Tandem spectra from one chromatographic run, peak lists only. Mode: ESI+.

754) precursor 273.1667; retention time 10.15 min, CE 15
++++ (60-100%) | 221.7514, 273.1631, 273.1699
+++ (25-60%) | 187.1226, 192.0766, 201.1502, 203.0591, 235.1163
++ (5-25%) | 115.0588, 174.1129, 180.0842, 190.1365, 219.0960, 229.0913, 235.1348

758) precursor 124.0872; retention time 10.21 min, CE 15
++++ (60-100%) | 121.2862, 124.0847
+++ (25-60%) | 120.5918

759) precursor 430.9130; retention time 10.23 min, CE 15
++++ (60-100%) | 158.9648, 371.7542, 381.8561
+++ (25-60%) | 140.9895, 159.0377, 184.8870, 198.9566, 311.2881, 362.2019
++ (5-25%) | 284.2961, 296.0602

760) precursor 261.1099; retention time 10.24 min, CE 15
++++ (60-100%) | 123.0663, 132.0694
+++ (25-60%) | 105.0718, 118.0644, 122.0747, 146.0209, 148.1117, 179.1143, 198.1028, 245.1593

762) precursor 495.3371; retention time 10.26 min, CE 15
++++ (60-100%) | 495.3365
+ (0-5%) | 151.1860, 158.9626, 168.9105, 174.7981, 179.1472, 198.0983, 236.2990, 240.9547, 252.9993, 259.7107, 274.8598, 285.8449, 304.0934, 320.2968, 332.2289, 344.2687, 353.1576, 367.6779, 394.7140, 407.4334, 426.8470, 431.9977, 439.4931, 449.5447, 453.3103, 480.7647, 483.7839

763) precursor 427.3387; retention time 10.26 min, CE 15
++++ (60-100%) | 427.3412
++ (5-25%) | 144.1026, 158.9641, 178.0750, 181.9926, 217.8377, 224.0282, 225.0372, 231.0604, 233.1147, 291.7911, 325.0098, 343.2258, 369.2659, 397.2660, 398.7266
+ (0-5%) | 161.0905, 189.1888, 194.1525, 270.2632, 281.6954, 299.0120, 364.0081, 384.6770, 385.2350, 397.9071, 399.0117, 413.9048

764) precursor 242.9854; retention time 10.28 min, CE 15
++++ (60-100%) | 117.0703, 124.0883, 142.0548, 176.0833, 200.1186
+++ (25-60%) | 120.0786, 128.0626, 135.0564, 146.8381, 147.1037, 148.0886, 149.1066, 163.0992, 171.1019, 172.1017, 173.1109, 224.1436

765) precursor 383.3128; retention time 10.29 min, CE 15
++++ (60-100%) | 130.9326, 184.8876, 222.0250, 297.2814, 345.1399, 366.8255
+++ (25-60%) | 383.3101, 383.3177

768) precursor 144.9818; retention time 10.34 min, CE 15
++++ (60-100%) | 102.0329, 103.9568, 105.9542, 132.0786, 133.0619, 134.0925

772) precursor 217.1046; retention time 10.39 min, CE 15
++++ (60-100%) | 175.1048, 175.9433
+++ (25-60%) | 114.0770, 117.0692, 122.9939, 124.8430, 128.1200, 129.0685, 130.0139, 131.0392, 142.0658, 144.0815, 144.9116, 146.9221, 148.1589, 149.9187, 154.0290, 162.0137, 163.0838, 171.0651, 176.0624, 177.0845, 182.7807, 186.2078, 188.7846, 207.0242, 210.2271, 217.1051

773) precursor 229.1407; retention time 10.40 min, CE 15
++++ (60-100%) | 130.0654, 134.0969, 147.1053, 157.0642, 159.0876, 161.0082, 176.9459, 190.1176, 215.1420, 229.1375
+++ (25-60%) | 132.0805, 149.0838, 180.8449, 189.1177, 201.1340, 215.1291

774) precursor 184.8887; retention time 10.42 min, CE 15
++++ (60-100%) | 122.0083, 156.0823
+++ (25-60%) | 130.1566

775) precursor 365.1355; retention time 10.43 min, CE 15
++++ (60-100%) | 184.8905, 301.2085, 365.1300
+++ (25-60%) | 133.0245, 184.8952, 185.1075, 225.0748, 296.2016, 308.1533, 326.2813, 327.2057, 351.9243, 365.1407

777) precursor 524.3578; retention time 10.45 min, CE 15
++++ (60-100%) | 524.3558
++ (5-25%) | 123.9407, 139.8288, 184.8875, 278.9608, 328.6759, 356.2315, 368.2065, 370.9964, 379.8744, 391.9320, 397.8760, 410.1084, 412.3914, 432.5248, 453.3182, 490.5146, 495.3717, 496.3519
+ (0-5%) | 226.0956, 290.1915, 311.2889, 321.2222, 345.1587, 347.2652, 356.2583, 362.2899, 428.7145

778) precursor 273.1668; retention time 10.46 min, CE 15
++++ (60-100%) | 273.1673
+++ (25-60%) | 161.0949, 180.0851, 208.2406
++ (5-25%) | 104.0489, 108.9782, 120.0833, 123.0910, 147.0877, 148.1855, 148.9540, 159.0783, 167.8805, 171.1154, 173.1080, 176.1417, 183.9799, 186.0543, 186.9793, 188.8523, 190.9506, 245.1357, 257.0898

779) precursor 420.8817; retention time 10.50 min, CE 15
++++ (60-100%) | 395.1558, 407.1321
+++ (25-60%) | 149.0207, 250.8994, 321.1393, 323.1172, 379.2849, 387.0964

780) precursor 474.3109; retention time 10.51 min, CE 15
++++ (60-100%) | 134.0192, 203.0636, 242.8446, 292.9456, 419.2198, 459.1577
+++ (25-60%) | 128.9570, 135.0027

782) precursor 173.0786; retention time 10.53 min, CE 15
++++ (60-100%) | 130.0663
+++ (25-60%) | 101.0240, 134.1499, 140.1786, 142.0944, 144.0777, 145.0648, 158.0986, 159.0708, 159.0781, 159.1005, 160.1109, 161.9946
++ (5-25%) | 115.0264, 118.0649, 169.0336

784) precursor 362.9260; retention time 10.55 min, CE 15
++++ (60-100%) | 244.0617, 261.2320, 293.0580, 305.1539, 332.1762
+++ (25-60%) | 134.0466, 148.1127, 159.9707, 170.8210, 170.8724, 208.9821, 232.0250, 263.1778, 335.9522, 347.2939, 355.7651, 360.8632

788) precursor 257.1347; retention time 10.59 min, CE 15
++++ (60-100%) | 107.0738, 157.0779, 189.0081, 197.1130, 199.1003, 211.2583, 254.1744
+++ (25-60%) | 120.0811, 159.0908, 200.1049, 202.1034

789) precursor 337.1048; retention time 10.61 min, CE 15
++++ (60-100%) | 294.1703
+++ (25-60%) | 149.1088, 152.0809, 178.8279, 198.0926, 221.1134, 266.1720, 278.1740, 288.8752, 311.3577, 327.9710, 337.1083

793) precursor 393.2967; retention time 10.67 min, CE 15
++++ (60-100%) | 393.2908, 393.3006
++ (5-25%) | 197.1963, 217.9816, 261.1449, 273.8494, 281.1699, 313.9041, 314.1611, 350.8790
+ (0-5%) | 117.9909, 135.0012, 158.0709, 186.2034, 216.2269, 232.0541, 243.8623, 257.1268, 301.0400, 302.1780, 324.0861, 359.2223, 365.9031, 370.0226, 376.2962

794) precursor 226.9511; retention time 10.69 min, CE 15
++++ (60-100%) | 110.8853, 133.0529, 147.0912, 165.0715, 211.0964
+++ (25-60%) | 146.0733, 160.0866, 161.1049, 192.2281, 201.0758

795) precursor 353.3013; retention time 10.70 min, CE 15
++++ (60-100%) | 148.0840, 226.0084, 289.1011, 338.3910
+++ (25-60%) | 173.0746, 231.1418

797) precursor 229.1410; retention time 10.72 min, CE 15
++++ (60-100%) | 173.1372
+++ (25-60%) | 104.0349, 131.0601, 165.8673, 175.0894, 182.0818, 184.0150, 186.1253, 187.1203, 189.0925, 203.0948, 206.8909, 209.1148, 210.8889, 213.8655, 214.1176, 217.2627, 222.1534, 229.1389
++ (5-25%) | 119.0474, 148.0662, 155.0187, 165.9797, 195.0381, 196.1156, 198.8535, 211.9049, 223.2604

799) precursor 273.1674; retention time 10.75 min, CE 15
++++ (60-100%) | 273.1651
++ (5-25%) | 214.1129, 215.1580, 232.1380

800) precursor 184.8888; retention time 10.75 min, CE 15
++++ (60-100%) | 121.0770, 158.0578
+++ (25-60%) | 140.0627, 156.0632, 173.0923

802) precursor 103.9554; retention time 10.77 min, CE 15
++++ (60-100%) | 102.6145, 103.3659

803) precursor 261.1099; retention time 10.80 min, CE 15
++++ (60-100%) | 135.0817, 156.0814, 246.1668
+++ (25-60%) | 128.9522, 130.0025, 134.0944, 157.0881, 163.0951, 194.1551, 200.1436

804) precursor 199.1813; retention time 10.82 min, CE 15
++++ (60-100%) | 160.0896, 173.0853
+++ (25-60%) | 141.0733, 158.0819

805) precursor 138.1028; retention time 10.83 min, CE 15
++++ (60-100%) | 138.1052
+++ (25-60%) | 109.0760, 136.0762, 138.1012

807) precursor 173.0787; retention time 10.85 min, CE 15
++++ (60-100%) | 106.0432, 117.0590, 154.1283, 155.1217, 158.0962
+++ (25-60%) | 116.0498, 122.9826, 126.0022, 135.0892, 147.1882, 158.8361, 164.0929, 168.0385, 168.1325
++ (5-25%) | 103.1385, 156.0864

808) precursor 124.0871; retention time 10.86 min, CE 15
++++ (60-100%) | 119.3295, 124.0857
++ (5-25%) | 124.0895

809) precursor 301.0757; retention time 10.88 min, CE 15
++++ (60-100%) | 184.0769, 203.1626, 255.1609
+++ (25-60%) | 145.0784, 205.1785, 230.0850, 258.1656, 273.1277, 276.0547

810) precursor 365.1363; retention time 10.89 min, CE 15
++++ (60-100%) | 365.1373
+++ (25-60%) | 182.9612, 190.0862
++ (5-25%) | 217.0244, 345.9734, 349.1460

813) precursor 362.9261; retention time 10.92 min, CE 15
++++ (60-100%) | 158.9628, 172.9358, 184.8909, 189.2311, 230.1915, 264.9733, 323.1229, 331.8925, 336.7532
+++ (25-60%) | 185.8889, 230.8420, 240.0833, 248.9659, 264.2014, 277.7139, 310.0007, 318.8007, 325.9881, 327.2379, 329.6838

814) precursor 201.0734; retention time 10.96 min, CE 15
++++ (60-100%) | 144.0823, 163.1065, 186.1231
+++ (25-60%) | 109.0789, 116.0627, 133.0797, 143.0739, 156.0647, 162.1068, 183.0911, 185.1161, 186.1313

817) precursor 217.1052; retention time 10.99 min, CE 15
++++ (60-100%) | 106.0666, 107.9932, 115.0573, 135.1185, 138.0544, 144.0795, 160.0500, 160.0780, 166.0936, 183.1077, 184.1099, 195.8694, 203.0945, 206.0816
+++ (25-60%) | 101.0776, 120.0802, 136.9457, 137.8779, 144.8829, 148.0862, 149.0810, 160.0984, 161.1037, 178.7818, 181.0667, 187.1214, 208.7824, 210.9222

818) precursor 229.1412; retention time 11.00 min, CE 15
++++ (60-100%) | 104.0462, 130.0644, 147.1012, 148.0742, 162.0852, 174.1044, 186.0872, 190.0979, 192.8317, 211.0933, 214.1328, 229.1377
+++ (25-60%) | 124.8615, 148.0852, 149.0816, 158.0945, 187.0979, 188.1157, 189.1197

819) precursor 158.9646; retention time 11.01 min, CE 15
++++ (60-100%) | 144.0594
+++ (25-60%) | 115.0515, 122.0777, 146.0714

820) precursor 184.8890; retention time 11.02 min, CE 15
++++ (60-100%) | 134.0939, 148.0838, 171.0940, 172.0838, 174.0894
+++ (25-60%) | 116.0465, 120.0577, 156.0795, 159.0913, 172.0949, 183.0882

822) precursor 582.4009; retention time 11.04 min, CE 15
++++ (60-100%) | 582.3995
++ (5-25%) | 107.0018, 206.9980, 226.9512, 254.9674, 290.7357, 365.2224, 432.7001, 484.1915, 529.3805, 531.1389, 537.0076, 537.5012, 548.9932, 578.7280
+ (0-5%) | 130.0390, 180.9034, 182.1327, 326.3969, 370.9131, 449.5339, 451.3947, 490.3264, 496.8242, 517.3636, 525.7037, 526.3376, 575.8268

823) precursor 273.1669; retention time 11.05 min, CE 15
++++ (60-100%) | 273.1702
+++ (25-60%) | 184.0796
++ (5-25%) | 120.0443, 129.0455, 147.0919, 148.0333, 148.0840, 150.0395, 159.0896, 174.9843, 178.0739, 218.2016, 230.1942, 236.8016, 237.8999, 250.7611, 257.1352, 267.8120, 271.0755

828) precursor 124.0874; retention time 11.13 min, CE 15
++++ (60-100%) | 124.0887
+++ (25-60%) | 107.0594

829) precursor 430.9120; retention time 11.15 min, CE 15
++++ (60-100%) | 141.0390, 158.9642, 158.9854, 227.9552, 230.1577, 270.0220, 304.9926, 365.2014, 371.3510
+++ (25-60%) | 150.0930, 184.8899, 224.0283, 261.2698, 328.1417, 352.2582, 355.8750, 363.7603, 393.2950, 393.3055

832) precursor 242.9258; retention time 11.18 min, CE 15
++++ (60-100%) | 107.0369, 116.1142, 134.8785, 147.1044, 159.1228, 163.0291, 168.8398, 171.0811, 190.2464, 213.8904, 231.7609
+++ (25-60%) | 104.0574, 116.0686, 123.9241, 141.1523, 163.0996, 166.9335, 168.0097, 175.0362, 181.0887, 186.8663, 191.8163, 195.1400, 197.1245, 200.1751, 202.7918, 215.1030, 230.8413

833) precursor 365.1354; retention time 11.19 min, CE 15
++++ (60-100%) | 252.1796, 308.1459
+++ (25-60%) | 142.0530, 189.0551, 195.0962, 196.9966, 213.0067, 262.8995, 292.2375, 307.1494, 322.0410, 325.7239, 331.9722

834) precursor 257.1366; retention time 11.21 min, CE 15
++++ (60-100%) | 146.0955, 150.0662, 184.1012, 230.1265
+++ (25-60%) | 129.0668, 172.0740, 201.1037, 213.0889, 242.1130

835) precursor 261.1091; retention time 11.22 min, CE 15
++++ (60-100%) | 116.9949, 128.9525, 155.0865, 174.0928, 206.0931, 210.1797, 220.1073
+++ (25-60%) | 122.0976, 133.0747

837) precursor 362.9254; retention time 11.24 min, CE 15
++++ (60-100%) | 148.8113, 205.1967, 216.9258, 221.2631, 232.1215, 258.1575, 277.1485, 284.2506, 307.0197, 316.9211, 321.9200, 337.1906, 356.8055
+++ (25-60%) | 103.0164, 115.8675, 154.8327, 157.8624, 161.9544, 175.9609, 203.1954, 206.0375, 208.0338, 242.8528, 262.9936, 283.9779, 286.1955, 318.3147, 330.3863

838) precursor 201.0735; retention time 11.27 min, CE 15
++++ (60-100%) | 158.0462, 161.0693
+++ (25-60%) | 120.0570, 145.0798, 158.0957, 185.1286

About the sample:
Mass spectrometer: Waters SYNAPT G2-S
